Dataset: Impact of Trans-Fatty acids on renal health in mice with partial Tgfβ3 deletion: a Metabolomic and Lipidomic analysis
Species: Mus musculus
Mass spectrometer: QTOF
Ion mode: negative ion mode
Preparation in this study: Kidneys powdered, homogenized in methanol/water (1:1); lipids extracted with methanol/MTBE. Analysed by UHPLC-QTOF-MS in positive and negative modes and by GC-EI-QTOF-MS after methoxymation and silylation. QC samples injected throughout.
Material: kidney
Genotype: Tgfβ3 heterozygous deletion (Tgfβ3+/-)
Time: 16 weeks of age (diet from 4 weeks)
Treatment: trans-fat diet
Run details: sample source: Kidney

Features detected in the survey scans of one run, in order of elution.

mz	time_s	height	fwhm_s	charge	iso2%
866.621	1030	1.9e3	70	-	-
702.544	1030	1.1e3	23	-	-
1052.149	1031	2.9e3	179	-	-
110.981	1031	1.1e3	23	-	-
527.448	1031	1.0e3	25	-	-
68.996	1031	8.9e2	42	-	-
828.656	1034	2.9e3	13	-	-
968.577	1034	1.3e3	43	-	-
685.562	1035	1.4e3	26	-	-
166.866	1035	1.3e3	295	-	-
129.867	1035	9.9e2	29	-	-
760.434	1036	3.2e3	18	1	47
1084.712	1036	1.1e3	11	1	-
201.896	1036	1.1e3	43	-	-
878.512	1036	9.3e2	42	-	-
595.967	1036	8.8e2	26	-	-
756.354	1037	1.3e3	20	-	-
693.439	1037	1.2e3	16	-	-
131.951	1037	1.0e3	66	-	-
727.494	1038	1.5e3	17	-	-
772.417	1038	9.4e2	15	-	-
96.939	1038	9.3e2	13	-	-
57.951	1038	8.8e2	23	-	-
741.510	1039	2.5e3	16	1	-
750.401	1039	9.6e2	28	-	-
770.463	1040	3.1e3	15	1	-
768.383	1040	1.6e3	19	-	-
966.100	1041	2.3e3	5	-	-
849.669	1042	2.5e3	33	-	-
180.917	1042	8.9e2	20	-	-
1051.151	1043	3.0e3	177	-	-
262.859	1043	1.2e3	144	-	-
243.890	1043	1.1e3	227	-	-
818.640	1044	1.2e3	33	-	-
754.356	1044	1.2e3	18	-	-
1023.179	1044	1.1e3	222	-	-
723.578	1044	9.0e2	17	-	-
850.672	1045	1.4e3	26	-	-
787.518	1045	9.9e2	12	-	-
128.933	1045	8.9e2	8	-	-
355.029	1046	2.7e3	58	-	-
1054.147	1046	1.2e3	200	-	-
1044.118	1046	1.1e3	185	-	-
1000.583	1046	9.7e2	13	-	-
847.653	1048	1.3e3	28	-	-
1028.123	1048	1.2e3	64	1	-
225.916	1048	1.0e3	139	-	-
181.926	1049	1.2e3	377	-	-
93.035	1049	9.9e2	31	-	-
817.629	1050	2.4e3	44	-	-
460.001	1050	1.3e3	56	-	-
1042.120	1051	2.1e3	169	-	-
960.604	1051	1.3e3	25	-	-
129.867	1051	1.1e3	21	-	-
301.932	1051	1.1e3	27	-	-
882.616	1052	1.9e3	113	1	-
1026.127	1052	1.4e3	113	-	-
618.583	1052	9.5e2	6	-	-
753.477	1053	1.9e3	11	1	-
681.579	1053	1.7e3	12	-	-
748.391	1053	1.1e3	13	-	-
966.099	1054	2.4e3	12	-	-
1040.126	1054	2.0e3	87	-	-
110.978	1054	1.5e3	16	-	-
1022.178	1054	1.1e3	220	-	-
758.421	1054	9.6e2	13	-	-
858.666	1055	1.8e3	24	-	-
329.030	1055	1.5e3	49	-	-
521.993	1055	1.3e3	50	-	-
1038.154	1055	1.3e3	216	1	-
670.029	1055	1.2e3	50	-	-
449.971	1055	9.4e2	16	-	-
1036.157	1056	1.7e3	179	-	-
654.561	1056	1.3e3	16	-	-
744.048	1056	1.1e3	58	1	77
890.691	1057	1.3e3	13	-	-
796.549	1057	1.2e3	26	-	-
818.067	1057	1.0e3	54	-	-
991.633	1057	9.6e2	44	-	-
172.990	1057	8.9e2	7	-	-
923.647	1058	2.6e3	45	1	-
844.685	1058	1.3e3	9	1	-
838.402	1058	9.2e2	7	-	-
875.687	1059	2.4e3	43	1	-
848.430	1059	1.4e3	12	1	-
413.001	1059	1.2e3	69	-	-
1027.126	1059	1.2e3	90	-	-
1100.142	1059	1.1e3	32	1	-
114.949	1059	9.8e2	19	-	-
90.998	1059	9.1e2	22	-	-
858.619	1060	2.2e3	59	-	-
684.615	1060	2.1e3	10	-	-
233.861	1060	9.9e2	12	-	-
136.863	1061	9.1e2	5	-	-
145.897	1062	1.4e3	186	-	-
187.941	1062	9.5e2	29	-	-
188.948	1062	9.4e2	27	-	-
781.953	1063	9.5e2	29	-	-
373.045	1063	9.2e2	17	-	-
1053.148	1064	1.8e3	172	-	-
780.373	1064	1.3e3	21	-	-
859.625	1064	1.2e3	56	-	-
778.420	1064	9.3e2	20	-	-
97.932	1064	9.3e2	20	-	-
685.616	1064	9.3e2	9	-	-
782.370	1065	1.2e3	25	-	-
748.458	1065	1.1e3	20	-	-
767.528	1066	3.0e3	22	1	-
719.455	1066	1.6e3	20	-	-
176.951	1066	1.4e3	190	-	-
1180.793	1066	1.1e3	10	1	-
665.536	1066	9.8e2	14	-	-
737.593	1067	1.1e3	29	1	-
128.933	1067	9.4e2	42	-	-
753.508	1068	2.0e3	20	1	-
729.505	1068	9.3e2	13	-	-
707.593	1069	1.8e3	18	1	-
258.916	1069	1.1e3	14	-	-
777.511	1070	1.3e3	12	-	-
798.432	1070	1.1e3	22	-	-
772.539	1070	1.0e3	19	-	-
682.578	1070	9.0e2	10	-	-
679.507	1071	1.3e3	11	-	-
881.946	1071	9.1e2	70	-	-
758.592	1071	9.0e2	10	-	-
790.536	1072	1.9e3	26	-	-
689.535	1072	1.4e3	16	1	-
743.456	1072	1.0e3	13	-	-
57.951	1072	1.0e3	63	-	-
462.978	1072	9.7e2	18	-	-
820.478	1073	3.1e3	12	1	-
791.527	1073	2.0e3	16	1	-
720.459	1073	1.1e3	14	-	-
225.006	1073	9.7e2	28	-	-
672.955	1073	9.7e2	35	-	-
294.182	1073	9.6e2	147	-	-
328.904	1073	9.2e2	30	-	-
680.575	1074	1.8e3	23	-	-
854.671	1075	2.8e3	14	-	-
353.202	1076	2.3e3	1060	-	-
710.630	1076	1.7e3	14	-	-
188.949	1076	9.4e2	8	-	-
876.623	1077	1.9e3	16	1	-
780.583	1078	1.1e3	42	-	-
1041.124	1079	2.0e3	159	-	-
1070.702	1080	9.1e2	18	-	-
1050.150	1081	3.3e3	176	-	-
327.183	1081	1.1e3	14	-	-
231.989	1081	9.3e2	52	-	-
874.698	1082	1.8e3	13	-	-
199.900	1084	2.2e3	228	-	-
180.917	1084	9.4e2	31	-	-
201.896	1084	8.9e2	10	-	-
397.227	1085	1.3e3	812	-	-
793.614	1085	1.0e3	42	-	-
969.101	1085	9.0e2	63	-	-
867.631	1086	9.0e2	35	-	-
622.959	1086	8.9e2	9	-	-
233.861	1087	1.1e3	96	-	-
236.950	1087	1.0e3	33	-	-
255.942	1088	9.2e2	21	-	-
755.577	1088	9.1e2	15	-	-
1027.127	1090	1.0e3	174	-	-
911.647	1090	8.9e2	19	-	-
266.151	1091	1.6e3	286	-	-
754.575	1091	1.5e3	30	-	-
834.669	1092	1.5e3	54	-	-
301.932	1092	1.3e3	277	-	-
976.586	1092	1.2e3	29	-	-
967.633	1093	1.9e3	28	1	-
771.637	1093	8.9e2	20	-	-
1026.128	1095	1.3e3	137	-	-
86.954	1095	9.8e2	25	-	-
329.958	1095	9.0e2	15	-	-
1043.120	1096	1.5e3	177	-	-
339.988	1097	1.7e3	228	-	-
766.400	1097	1.4e3	16	1	78
872.684	1097	9.9e2	11	-	-
1097.200	1097	8.9e2	11	-	-
299.935	1098	3.1e3	209	-	-
776.428	1098	1.7e3	12	1	53
114.949	1098	1.0e3	50	-	-
830.094	1098	9.6e2	119	-	-
974.619	1099	1.4e3	18	-	-
977.590	1099	1.0e3	32	-	-
311.961	1100	1.1e3	47	-	-
534.019	1100	1.1e3	229	-	-
909.641	1102	1.5e3	22	-	-
117.932	1102	1.1e3	175	-	-
807.520	1102	1.1e3	13	-	-
818.415	1103	1.1e3	15	-	-
192.930	1103	9.5e2	51	-	-
836.473	1104	1.2e3	13	-	-
827.447	1104	1.1e3	9	1	-
429.047	1104	9.5e2	22	-	-
255.940	1104	9.1e2	30	-	-
150.009	1104	8.8e2	30	-	-
136.863	1105	1.0e3	20	-	-
236.951	1105	1.0e3	74	-	-
150.962	1105	9.3e2	13	-	-
760.434	1106	2.0e3	22	1	48
683.595	1106	1.6e3	10	1	-
752.404	1106	1.6e3	19	1	-
750.405	1107	2.2e3	21	-	-
755.493	1107	2.0e3	12	1	64
656.575	1107	1.4e3	12	-	-
258.917	1107	1.1e3	52	-	-
698.631	1107	9.5e2	14	-	-
741.511	1109	1.4e3	19	1	-
750.541	1109	9.5e2	8	-	-
754.656	1110	1.0e3	12	-	-
751.409	1110	9.7e2	20	-	-
1110.175	1112	1.6e3	160	-	-
329.029	1112	1.3e3	222	-	-
1118.138	1112	1.1e3	161	-	-
68.996	1112	1.0e3	23	-	-
256.935	1115	1.5e3	197	-	-
818.630	1115	9.1e2	29	-	-
892.086	1116	1.1e3	119	-	-
430.006	1116	8.9e2	27	-	-
1102.142	1117	1.7e3	175	-	-
1096.196	1117	1.1e3	175	-	-
512.971	1117	9.7e2	28	-	-
952.107	1117	9.3e2	187	-	-
1030.933	1118	1.1e3	640	-	-
257.918	1118	9.9e2	7	-	-
1098.189	1118	9.5e2	133	-	-
150.962	1118	8.8e2	27	-	-
1028.124	1119	1.3e3	130	-	-
218.985	1119	1.1e3	119	-	-
170.870	1119	8.9e2	23	-	-
744.048	1121	1.2e3	261	-	-
221.025	1121	1.0e3	58	-	-
924.669	1122	9.8e2	12	-	-
137.900	1123	1.2e3	131	-	-
646.614	1123	9.0e2	8	-	-
792.416	1124	2.5e3	14	1	-
783.515	1124	2.5e3	14	1	-
1124.169	1124	2.3e3	185	-	-
757.519	1124	1.1e3	14	-	-
713.593	1124	9.5e2	15	-	-
90.998	1124	9.3e2	13	-	-
684.593	1124	9.2e2	10	-	-
802.444	1126	3.0e3	13	1	42
812.474	1126	1.5e3	14	1	-
788.464	1126	9.8e2	11	-	-
847.648	1126	9.0e2	41	-	-
794.415	1127	1.8e3	14	1	-
1111.176	1128	1.3e3	203	-	-
68.996	1128	1.1e3	51	-	-
340.985	1128	1.1e3	126	-	-
1003.603	1130	1.1e3	60	-	-
797.654	1131	9.6e2	51	-	-
926.665	1132	3.0e3	64	-	-
668.619	1132	9.6e2	12	-	-
1097.197	1133	1.1e3	164	-	-
1125.170	1134	2.1e3	179	-	-
1100.146	1134	1.6e3	175	-	-
1092.114	1134	9.8e2	112	-	-
522.989	1134	9.3e2	46	-	-
170.988	1134	9.2e2	29	-	-
110.978	1136	1.7e3	45	-	-
927.669	1137	1.1e3	73	-	-
682.056	1137	1.1e3	175	-	-
523.988	1137	1.1e3	211	-	-
993.648	1138	1.9e3	59	1	-
1002.598	1138	1.2e3	69	-	-
622.959	1138	8.8e2	45	-	-
682.592	1141	2.4e3	13	1	34
646.614	1141	1.4e3	13	-	-
755.077	1141	1.3e3	174	-	-
328.981	1141	1.0e3	7	-	-
746.045	1141	1.0e3	224	-	-
774.555	1141	9.6e2	28	-	-
1029.123	1141	9.6e2	95	-	-
802.559	1141	8.9e2	18	-	-
670.029	1142	1.5e3	215	-	-
776.554	1142	1.1e3	31	-	-
221.024	1142	9.7e2	24	-	-
709.609	1143	2.1e3	14	1	-
356.030	1143	1.1e3	141	-	-
1088.158	1143	8.9e2	119	-	-
385.981	1144	2.8e3	248	-	-
1126.168	1144	2.2e3	186	-	-
1112.171	1144	1.3e3	197	-	-
381.232	1145	1.1e3	250	-	-
765.624	1146	1.2e3	27	-	-
712.646	1147	2.3e3	14	1	-
607.039	1149	1.5e3	278	-	-
779.544	1149	1.1e3	10	-	-
1095.931	1150	9.9e2	202	-	-
1113.168	1151	1.0e3	133	-	-
818.431	1151	9.8e2	15	-	-
828.460	1151	9.7e2	17	-	-
362.945	1151	9.6e2	10	-	-
325.905	1151	8.8e2	34	-	-
769.506	1151	8.8e2	11	-	-
86.954	1152	9.3e2	34	-	-
1116.140	1153	2.0e3	168	-	-
460.001	1153	1.3e3	241	-	-
258.917	1154	1.0e3	54	-	-
738.661	1154	9.6e2	16	-	-
329.958	1155	1.0e3	173	-	-
182.897	1155	9.7e2	15	-	-
175.962	1156	1.1e3	75	-	-
1104.135	1156	1.1e3	143	-	-
913.663	1158	1.5e3	45	-	-
608.038	1159	1.1e3	185	-	-
521.991	1160	1.9e3	226	-	-
1127.167	1160	1.4e3	193	-	-
877.700	1160	1.4e3	46	-	-
598.007	1161	1.1e3	175	-	-
804.069	1161	9.7e2	127	-	-
241.058	1161	9.3e2	52	-	-
293.987	1162	2.1e3	329	-	-
327.184	1162	1.2e3	162	-	-
448.976	1163	1.0e3	181	-	-
597.008	1163	9.5e2	74	-	-
1101.145	1164	1.5e3	159	-	-
160.976	1164	1.2e3	16	-	-
1128.166	1164	1.1e3	178	-	-
818.066	1164	1.1e3	135	1	-
170.871	1165	1.4e3	31	-	-
255.010	1165	1.1e3	237	-	-
447.974	1166	2.6e3	231	-	-
393.894	1168	1.0e3	51	-	-
177.957	1168	9.3e2	51	-	-
522.987	1169	9.3e2	46	-	-
533.021	1170	1.7e3	227	-	-
449.971	1170	1.4e3	177	-	-
188.948	1170	9.6e2	33	-	-
144.943	1171	1.1e3	12	-	-
413.001	1171	1.1e3	49	-	-
672.026	1171	1.0e3	217	-	-
375.844	1171	8.9e2	62	-	-
1115.144	1172	1.6e3	175	-	-
1103.142	1172	1.3e3	176	-	-
322.888	1172	9.9e2	29	-	-
355.029	1173	3.3e3	215	-	-
225.916	1173	1.1e3	78	-	-
255.941	1173	1.0e3	102	-	-
612.960	1173	9.1e2	29	-	-
176.909	1177	9.1e2	37	-	-
794.432	1178	3.0e3	12	1	79
806.461	1178	1.5e3	13	1	-
805.463	1179	1.6e3	12	-	-
257.919	1179	1.0e3	40	-	-
172.868	1179	9.3e2	40	-	-
800.510	1179	9.1e2	9	-	-
759.537	1179	8.9e2	10	-	-
86.976	1179	8.8e2	7	-	-
814.488	1180	1.8e3	11	1	-
790.482	1180	1.0e3	12	-	-
804.460	1182	3.2e3	13	-	-
321.211	1183	9.0e2	19	-	-
258.914	1184	9.4e2	14	-	-
1114.145	1185	1.9e3	182	-	-
786.533	1187	1.3e3	17	-	-
1117.139	1188	1.5e3	182	-	-
711.626	1189	1.7e3	12	1	-
783.523	1190	2.7e3	10	1	57
684.607	1190	1.6e3	10	-	-
778.565	1190	1.1e3	22	-	-
363.927	1190	9.5e2	85	-	-
233.861	1192	8.8e2	26	-	-
522.963	1195	9.3e2	13	-	-
592.966	1198	9.2e2	108	-	-
412.999	1199	1.1e3	75	-	-
1174.165	1201	1.4e3	150	-	-
68.996	1201	1.0e3	26	-	-
1166.133	1201	9.4e2	116	-	-
596.008	1202	1.6e3	286	-	-
94.995	1202	9.8e2	8	-	-
1162.177	1202	9.5e2	103	-	-
1177.160	1203	1.3e3	150	1	-
1175.164	1204	1.4e3	161	-	-
995.665	1205	1.3e3	73	-	-
158.940	1205	8.8e2	10	-	-
597.007	1206	8.8e2	48	-	-
1176.160	1207	1.7e3	156	-	-
918.670	1208	1.8e3	16	1	-
862.701	1208	9.7e2	41	-	-
928.681	1210	2.2e3	53	-	-
671.029	1210	9.9e2	148	-	-
114.949	1210	9.4e2	41	-	-
1172.206	1211	9.4e2	99	-	-
740.961	1212	8.9e2	41	-	-
86.977	1213	9.8e2	10	-	-
322.888	1214	1.0e3	39	-	-
160.976	1216	1.4e3	13	-	-
662.954	1216	9.0e2	22	-	-
745.047	1216	8.8e2	198	-	-
328.956	1219	3.0e3	241	-	-
225.916	1219	9.5e2	31	-	-
250.145	1221	9.6e2	11	-	-
376.950	1223	1.0e3	148	-	-
450.976	1223	9.1e2	15	-	-
740.677	1225	1.1e3	28	1	-
188.948	1225	1.1e3	39	-	-
213.915	1226	9.2e2	27	-	-
